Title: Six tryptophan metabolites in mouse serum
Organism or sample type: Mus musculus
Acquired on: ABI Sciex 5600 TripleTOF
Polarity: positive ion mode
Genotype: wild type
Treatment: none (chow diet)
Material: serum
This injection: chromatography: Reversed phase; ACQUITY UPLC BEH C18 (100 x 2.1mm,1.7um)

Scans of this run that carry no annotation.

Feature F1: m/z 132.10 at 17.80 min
61.923	0.05
62.928	1.00
72.935	0.06
103.957	0.52

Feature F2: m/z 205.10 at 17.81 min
55.052	0.36
81.064	0.15
93.065	0.32
121.095	0.36
123.078	0.82
128.058	0.56
130.992	0.19
149.020	1.00
159.112	0.41

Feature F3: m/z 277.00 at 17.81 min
179.109	0.25
183.033	1.00
235.164	0.57

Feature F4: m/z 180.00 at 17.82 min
108.080	0.47
120.082	1.00

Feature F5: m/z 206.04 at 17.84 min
160.104	1.00

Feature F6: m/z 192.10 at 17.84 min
73.029	1.00

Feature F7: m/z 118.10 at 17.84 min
58.064	1.00
59.072	0.22
59.929	0.23
61.925	0.05
72.933	0.12
76.933	0.22
89.938	0.05

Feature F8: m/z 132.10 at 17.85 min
62.928	1.00
71.930	0.08
90.904	0.19
102.952	0.17
103.955	0.29

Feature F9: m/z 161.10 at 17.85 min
51.019	0.12
57.931	0.04
65.038	0.04
79.053	0.05
91.052	1.00
105.066	0.34
117.067	0.24
128.060	0.25
133.062	0.42
133.069	0.32
133.102	0.06
145.066	0.27
146.090	0.13

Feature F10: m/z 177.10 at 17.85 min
57.936	0.34
65.039	0.42
77.042	0.20
79.052	0.73
94.897	0.81
94.905	0.51
98.958	0.15
100.958	0.34
105.067	0.08
121.034	0.82
121.096	0.29
135.117	0.26
135.926	1.00
149.022	0.60
159.119	0.28

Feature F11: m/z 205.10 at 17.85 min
67.056	0.14
91.053	1.00
117.964	0.19
121.092	0.38
123.078	0.87
149.027	0.85
163.071	0.22

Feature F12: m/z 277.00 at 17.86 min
121.104	1.00
259.089	0.73

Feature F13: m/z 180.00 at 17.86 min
57.933	1.00

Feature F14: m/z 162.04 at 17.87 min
57.935	0.07
70.064	0.18
73.027	1.00
73.955	0.04
98.960	0.09
115.959	0.05
116.071	0.62
130.064	0.11
146.098	0.15

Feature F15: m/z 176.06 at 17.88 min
93.901	1.00

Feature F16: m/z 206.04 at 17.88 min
160.088	1.00

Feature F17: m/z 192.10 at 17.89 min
108.076	0.71
119.048	1.00

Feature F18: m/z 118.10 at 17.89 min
58.065	1.00
59.073	0.28
59.930	0.05
61.927	0.09
72.937	0.09
76.932	0.19

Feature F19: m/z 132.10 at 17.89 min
55.933	0.10
61.928	0.12
62.927	1.00
63.927	0.07
73.939	0.10
89.930	0.08
90.901	0.13
102.954	0.09
103.952	0.15

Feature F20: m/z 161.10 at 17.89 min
65.036	0.38
72.938	0.13
79.053	0.42
91.051	0.68
105.071	0.65
115.050	0.34
128.062	0.36
133.065	1.00
145.073	0.76
146.087	0.95

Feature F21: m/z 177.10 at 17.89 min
65.039	0.06
67.051	0.08
77.034	0.12
79.052	0.37
91.052	0.26
94.899	0.70
95.084	0.20
100.958	0.28
115.054	0.05
121.024	0.15
135.924	1.00
149.025	0.87
159.114	0.12

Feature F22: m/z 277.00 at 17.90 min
231.176	1.00

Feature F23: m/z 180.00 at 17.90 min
52.946	0.23
108.079	1.00
138.922	0.76

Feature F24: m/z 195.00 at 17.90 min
65.039	0.15
67.058	0.04
77.039	0.36
93.030	0.09
95.048	0.65
121.026	0.50
121.058	0.11
123.076	0.08
139.034	0.06
149.054	0.08
149.063	0.26
163.075	0.15
167.068	1.00

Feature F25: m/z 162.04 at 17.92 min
57.932	0.12
58.941	0.07
70.066	0.14
72.044	0.06
73.028	1.00
88.073	0.06
98.959	0.19
99.968	0.09
102.933	0.07
116.066	0.70
131.075	0.07

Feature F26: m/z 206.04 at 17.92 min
73.032	1.00

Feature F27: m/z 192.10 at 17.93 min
119.051	1.00

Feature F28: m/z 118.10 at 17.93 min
58.065	1.00
59.074	0.38
59.931	0.20
61.927	0.21
71.930	0.08
72.933	0.08
72.939	0.12
76.930	0.16

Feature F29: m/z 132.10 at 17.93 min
61.929	0.15
62.929	1.00
69.067	0.06
90.903	0.12
102.954	0.05
103.952	0.53
132.102	0.05

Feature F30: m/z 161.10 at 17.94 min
57.929	0.18
77.033	0.21
79.055	0.05
91.054	0.40
105.064	0.68
115.053	0.20
119.085	0.43
133.064	0.64
133.096	0.31
146.081	0.37
161.099	1.00

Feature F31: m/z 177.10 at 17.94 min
59.928	0.12
65.040	0.06
79.050	0.11
91.050	0.08
94.897	0.37
94.904	0.25
98.958	0.08
121.026	0.22
135.109	0.14
135.924	1.00
149.019	0.34
149.036	0.10
149.100	0.14
177.096	0.24

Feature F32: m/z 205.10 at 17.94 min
55.051	0.34
117.959	0.33
121.102	1.00
123.082	0.17
176.056	0.20

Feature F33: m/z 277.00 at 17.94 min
79.060	0.39
81.066	0.59
91.017	0.41
91.052	0.83
95.085	0.21
123.082	0.24
137.064	0.76
235.160	1.00
235.173	1.00

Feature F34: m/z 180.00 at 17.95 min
97.935	0.32
108.085	1.00

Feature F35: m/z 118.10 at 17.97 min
55.940	0.07
58.065	1.00
59.072	0.60
59.929	0.13
72.935	0.21
76.932	0.20
99.947	0.09

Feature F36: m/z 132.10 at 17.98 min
61.924	0.06
62.928	1.00
90.902	0.10
103.944	0.08
103.955	0.25

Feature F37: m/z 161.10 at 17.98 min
51.025	0.20
77.041	0.10
79.055	0.31
91.055	1.00
93.067	0.17
105.068	0.27
117.069	0.19
119.084	0.50
131.056	0.26
131.083	0.49
133.063	0.88
133.100	0.87
146.081	0.48

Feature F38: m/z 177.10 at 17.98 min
57.934	0.04
65.036	0.09
94.898	0.28
131.088	0.09
135.926	0.90
149.021	1.00

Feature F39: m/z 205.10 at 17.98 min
123.076	1.00
131.088	0.44
149.025	0.63
187.147	0.18

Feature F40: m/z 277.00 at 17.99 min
57.068	0.62
91.056	1.00

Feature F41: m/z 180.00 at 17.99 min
80.057	0.16
82.074	0.16
95.081	0.09
96.897	0.17
106.076	0.36
108.079	0.59
110.108	0.27
120.084	0.19
121.084	0.19
162.131	1.00

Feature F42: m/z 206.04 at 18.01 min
56.965	0.07
98.973	0.35
150.022	0.11
160.100	1.00

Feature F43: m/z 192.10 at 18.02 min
192.109	1.00
192.142	0.33

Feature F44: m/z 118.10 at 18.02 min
58.064	1.00
59.073	0.29
59.931	0.06
61.927	0.06
76.931	0.13
89.932	0.06

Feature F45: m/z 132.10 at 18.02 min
62.929	1.00
73.936	0.10
90.896	0.06
90.907	0.15
102.954	0.19
103.957	0.17

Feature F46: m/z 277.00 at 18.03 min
67.059	0.45
94.060	0.36
147.108	0.89
149.120	0.45
185.055	1.00
259.117	0.30

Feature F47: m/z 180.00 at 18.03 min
55.054	0.19
67.053	0.41
80.053	0.11
81.072	0.55
82.069	0.26
92.056	0.12
94.069	0.24
95.081	0.12
95.089	0.12
96.087	0.46
97.062	0.19
99.085	0.04
106.069	0.39
120.088	0.18
121.100	0.05
122.102	0.18
134.103	0.42
162.137	1.00

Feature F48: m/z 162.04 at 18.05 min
68.051	0.17
70.062	0.62
72.043	0.06
73.027	1.00
91.048	0.07
92.060	0.17
98.962	0.14
105.069	0.39
106.071	0.22
116.070	0.66
116.078	0.11
118.067	0.30
119.085	0.23
120.094	0.52
134.100	0.14
134.110	0.08
144.073	0.17
147.106	0.17

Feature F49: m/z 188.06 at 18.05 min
146.901	1.00

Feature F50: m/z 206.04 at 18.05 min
56.963	0.27
73.028	0.92
82.978	1.00
112.984	0.95
130.997	0.92
131.009	0.41

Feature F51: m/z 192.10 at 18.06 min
134.096	1.00

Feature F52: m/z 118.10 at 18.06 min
58.064	1.00
59.070	0.19
59.930	0.07
91.053	0.07

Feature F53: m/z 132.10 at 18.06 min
62.928	1.00
90.901	0.14
103.956	0.32
116.057	0.05

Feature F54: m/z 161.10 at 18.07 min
51.022	0.07
65.038	0.14
67.051	0.10
77.036	0.36
79.052	0.26
81.063	0.05
81.071	0.10
91.053	0.80
93.068	0.12
95.086	0.06
103.048	0.12
104.061	0.14
105.067	0.57
115.054	0.19
116.067	0.05
117.068	0.29
119.083	1.00
120.090	0.06
131.083	0.21
133.061	0.11
133.100	0.67
161.104	0.06

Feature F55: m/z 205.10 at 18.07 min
55.051	0.12
56.961	0.19
67.055	0.34
77.037	0.79
79.052	0.66
81.069	0.22
82.981	0.52
91.053	0.79
93.068	0.65
93.074	0.55
95.084	0.12
107.086	0.64
107.092	0.17
119.074	0.36
121.099	0.59
123.121	0.18
130.999	0.19
135.113	0.48
149.017	0.30
149.034	0.10
149.134	1.00
187.074	0.22

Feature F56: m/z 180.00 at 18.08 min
58.071	0.23
67.051	0.22
68.057	0.26
77.037	0.10
78.041	0.09
80.060	0.15
81.068	0.31
81.076	0.08
82.073	0.47
91.056	0.30
92.055	0.08
93.071	0.14
95.087	0.19
96.085	0.44
105.068	0.18
108.083	0.27
120.087	0.34
122.101	0.09
134.101	0.17
136.118	0.32
137.085	0.10
162.132	1.00

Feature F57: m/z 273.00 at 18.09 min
67.052	0.10
81.074	0.45
105.077	0.39
109.099	0.20
119.083	0.41
121.099	1.00
133.102	0.33
147.117	0.61
151.152	0.31
161.131	0.48
228.193	0.09
231.208	0.38

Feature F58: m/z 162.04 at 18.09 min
55.055	0.10
68.055	0.09
70.063	0.21
72.044	0.10
73.028	1.00
78.042	0.23
80.061	0.07
81.067	0.07
82.074	0.08
91.051	0.18
91.062	0.05
92.057	0.27
105.068	0.33
106.068	0.23
116.070	0.74
118.062	0.09
119.091	0.09
120.087	0.41
131.076	0.13
133.105	0.10
134.100	0.13
146.091	0.33

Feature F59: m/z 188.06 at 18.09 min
101.960	1.00

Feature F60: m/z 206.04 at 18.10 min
55.057	0.09
56.963	0.52
57.068	0.21
68.965	0.10
71.085	0.10
73.024	0.10
82.978	0.13
82.986	0.11
86.974	0.11
93.069	0.12
95.084	0.37
98.977	0.40
108.087	0.08
109.104	0.13
112.985	0.13
112.999	0.17
131.001	1.00
